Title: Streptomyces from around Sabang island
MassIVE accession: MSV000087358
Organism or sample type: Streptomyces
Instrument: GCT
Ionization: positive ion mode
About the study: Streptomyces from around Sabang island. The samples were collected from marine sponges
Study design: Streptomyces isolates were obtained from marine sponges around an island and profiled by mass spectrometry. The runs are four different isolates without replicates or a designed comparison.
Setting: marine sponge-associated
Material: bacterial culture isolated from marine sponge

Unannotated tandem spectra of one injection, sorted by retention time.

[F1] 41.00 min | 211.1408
{"mz_values": [91.050, 93.058, 95.079, 96.083, 97.058, 98.057, 99.044, 100.070, 105.065, 107.088, 107.949, 108.047, 108.955, 109.100, 110.067, 113.058, 114.091, 115.052, 119.081, 123.106, 125.089, 127.086, 133.098, 137.078, 138.128, 139.062, 140.048, 142.053, 152.962, 154.069, 155.154, 168.154, 183.157, 184.150, 192.064], "intensity_values": [192, 41, 781, 85, 62, 379, 166, 42, 115, 129, 60, 50, 40, 773, 83, 102, 477, 999, 83, 140, 79, 85, 78, 56, 199, 69, 160, 62, 54, 85, 129, 43, 55, 42, 46]}

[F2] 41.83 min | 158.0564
{"mz_values": [79.006, 97.964, 102.044, 103.051, 115.056, 128.053, 129.064, 130.062, 132.080, 158.060], "intensity_values": [244, 210, 959, 766, 687, 255, 244, 999, 397, 210]}

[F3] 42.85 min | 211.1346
{"mz_values": [91.046, 94.059, 95.078, 98.056, 105.066, 107.083, 108.087, 109.091, 110.057, 110.106, 112.023, 114.092, 115.053, 116.056, 119.079, 119.950, 122.080, 122.943, 123.092, 124.018, 125.068, 127.089, 130.161, 131.094, 133.093, 137.070, 138.127, 140.050, 141.077, 153.069, 154.081, 155.150, 165.161, 166.126, 169.079, 183.146], "intensity_values": [262, 106, 913, 608, 165, 196, 57, 525, 145, 76, 55, 796, 999, 260, 114, 96, 85, 55, 62, 55, 151, 100, 91, 85, 69, 123, 493, 167, 61, 65, 67, 72, 73, 75, 93, 208]}

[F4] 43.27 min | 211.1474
{"mz_values": [91.048, 93.061, 94.064, 95.079, 96.081, 97.036, 98.056, 99.073, 103.051, 103.971, 106.062, 107.081, 108.057, 108.956, 109.095, 110.058, 113.034, 114.089, 115.052, 116.045, 117.968, 118.918, 123.078, 124.083, 125.065, 127.084, 128.037, 137.078, 138.127, 139.119, 140.048, 145.114, 155.167, 167.056, 175.143, 183.173], "intensity_values": [201, 124, 133, 555, 196, 118, 755, 93, 72, 82, 118, 138, 125, 67, 730, 259, 63, 739, 999, 67, 64, 165, 209, 117, 301, 124, 71, 97, 246, 89, 184, 68, 103, 130, 63, 100]}

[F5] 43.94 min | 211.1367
{"mz_values": [91.049, 92.056, 93.054, 95.079, 96.074, 97.061, 98.054, 99.055, 105.067, 105.932, 105.972, 107.079, 109.100, 110.059, 113.071, 114.091, 115.054, 117.073, 122.084, 123.115, 127.086, 135.085, 136.080, 137.070, 138.128, 140.045, 142.064, 143.053, 151.082, 152.082, 153.067, 154.066, 155.156, 169.067, 182.787, 183.146], "intensity_values": [254, 57, 116, 881, 76, 163, 999, 60, 55, 60, 55, 245, 602, 105, 64, 741, 945, 70, 80, 233, 100, 101, 60, 61, 467, 216, 85, 58, 58, 95, 118, 174, 88, 83, 60, 173]}

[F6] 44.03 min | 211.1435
{"mz_values": [86.091, 90.038, 93.036, 94.059, 95.077, 96.083, 97.056, 98.054, 101.102, 105.065, 105.945, 107.093, 109.095, 110.093, 113.065, 113.094, 114.090, 115.054, 116.054, 117.066, 123.084, 124.117, 125.089, 126.068, 137.093, 138.126, 139.044, 139.135, 140.047, 141.065, 144.899, 149.093, 151.073, 154.071, 155.159, 183.164], "intensity_values": [50, 57, 46, 105, 845, 163, 119, 703, 55, 99, 73, 111, 999, 154, 54, 49, 701, 606, 218, 52, 219, 48, 107, 92, 125, 390, 53, 97, 145, 93, 47, 46, 72, 170, 246, 85]}

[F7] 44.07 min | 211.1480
{"mz_values": [91.046, 93.067, 95.079, 96.085, 97.032, 98.055, 99.054, 105.069, 106.077, 109.091, 110.069, 111.102, 112.030, 114.089, 115.054, 116.054, 117.063, 118.954, 121.082, 123.102, 125.062, 127.085, 128.064, 133.099, 138.124, 139.050, 139.132, 140.049, 151.074, 153.089, 154.072, 155.147, 169.070, 183.144, 186.076, 211.144], "intensity_values": [154, 83, 596, 199, 151, 697, 222, 148, 94, 566, 105, 85, 68, 999, 523, 97, 125, 57, 55, 64, 76, 177, 98, 75, 285, 156, 83, 177, 75, 111, 140, 91, 105, 65, 62, 263]}

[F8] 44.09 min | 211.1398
{"mz_values": [86.093, 91.046, 93.064, 94.060, 95.078, 96.092, 97.064, 98.053, 99.054, 103.055, 105.073, 107.095, 109.097, 110.097, 113.060, 114.090, 115.054, 117.068, 119.044, 119.083, 122.079, 123.108, 124.075, 125.067, 126.072, 127.085, 137.073, 138.126, 139.056, 140.056, 141.059, 154.069, 155.148, 156.167, 183.153, 211.140], "intensity_values": [111, 233, 131, 118, 498, 81, 116, 754, 181, 148, 96, 118, 599, 97, 137, 999, 692, 70, 80, 79, 168, 209, 104, 93, 80, 145, 91, 656, 154, 200, 95, 315, 84, 134, 198, 229]}

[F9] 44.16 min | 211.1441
{"mz_values": [91.052, 92.052, 93.063, 95.079, 96.078, 97.045, 98.054, 100.075, 105.064, 106.062, 107.082, 108.069, 109.095, 110.048, 111.092, 113.051, 114.087, 115.054, 116.048, 119.080, 123.077, 125.061, 126.062, 127.095, 129.063, 138.129, 139.053, 139.115, 140.054, 141.095, 149.167, 150.947, 153.075, 154.073, 155.156, 167.122], "intensity_values": [189, 77, 52, 653, 70, 59, 704, 41, 143, 45, 123, 47, 999, 168, 74, 100, 899, 748, 95, 177, 98, 65, 44, 46, 43, 376, 52, 46, 263, 50, 58, 42, 117, 191, 225, 48]}

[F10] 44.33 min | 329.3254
{"mz_values": [54.951, 103.960, 105.074, 106.072, 109.093, 110.910, 117.065, 121.037, 121.098, 122.095, 125.120, 130.055, 137.822, 153.111, 163.082, 171.910, 173.013, 254.002, 277.194, 285.082, 293.363, 299.126, 308.183, 310.154, 311.058, 312.071, 312.775], "intensity_values": [147, 400, 999, 400, 431, 189, 368, 95, 410, 526, 442, 410, 147, 400, 284, 494, 231, 179, 347, 347, 189, 200, 74, 368, 431, 315, 158]}

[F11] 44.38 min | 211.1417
{"mz_values": [86.090, 91.048, 93.066, 94.064, 95.078, 96.078, 97.058, 98.056, 103.051, 104.046, 107.087, 108.078, 109.098, 110.055, 113.039, 114.092, 115.056, 116.056, 121.069, 123.048, 123.118, 125.068, 127.083, 134.094, 137.069, 138.125, 140.049, 141.049, 153.063, 154.071, 155.160, 167.059, 168.064, 183.156, 185.091, 211.140], "intensity_values": [101, 73, 102, 97, 999, 67, 169, 801, 88, 70, 202, 80, 864, 101, 81, 868, 894, 156, 108, 90, 91, 104, 183, 146, 133, 342, 440, 89, 98, 128, 87, 87, 78, 240, 70, 311]}

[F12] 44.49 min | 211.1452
{"mz_values": [87.090, 91.050, 93.065, 95.080, 96.074, 97.058, 98.055, 99.053, 100.069, 105.081, 107.077, 108.075, 109.096, 111.074, 114.085, 115.055, 116.090, 117.059, 119.078, 123.084, 124.117, 125.072, 126.080, 127.084, 131.079, 137.067, 138.127, 139.052, 139.127, 140.049, 141.057, 142.125, 155.151, 156.083, 168.068, 183.150], "intensity_values": [56, 200, 195, 703, 119, 106, 999, 127, 88, 62, 221, 80, 669, 99, 949, 648, 60, 56, 74, 131, 73, 94, 55, 237, 58, 93, 562, 90, 75, 122, 66, 60, 134, 56, 154, 153]}

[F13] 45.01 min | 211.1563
{"mz_values": [91.049, 92.057, 93.067, 94.059, 95.080, 96.077, 97.064, 98.055, 105.077, 105.939, 107.069, 108.073, 109.092, 110.068, 111.121, 113.046, 114.094, 115.057, 116.056, 121.103, 123.108, 125.074, 126.046, 127.093, 128.079, 136.954, 138.132, 139.135, 140.052, 151.114, 153.072, 154.071, 155.081, 155.164, 164.049, 183.158], "intensity_values": [170, 74, 125, 112, 999, 122, 254, 785, 148, 78, 162, 102, 803, 147, 69, 118, 965, 494, 111, 82, 126, 99, 71, 166, 71, 102, 381, 170, 200, 86, 108, 236, 108, 80, 70, 89]}
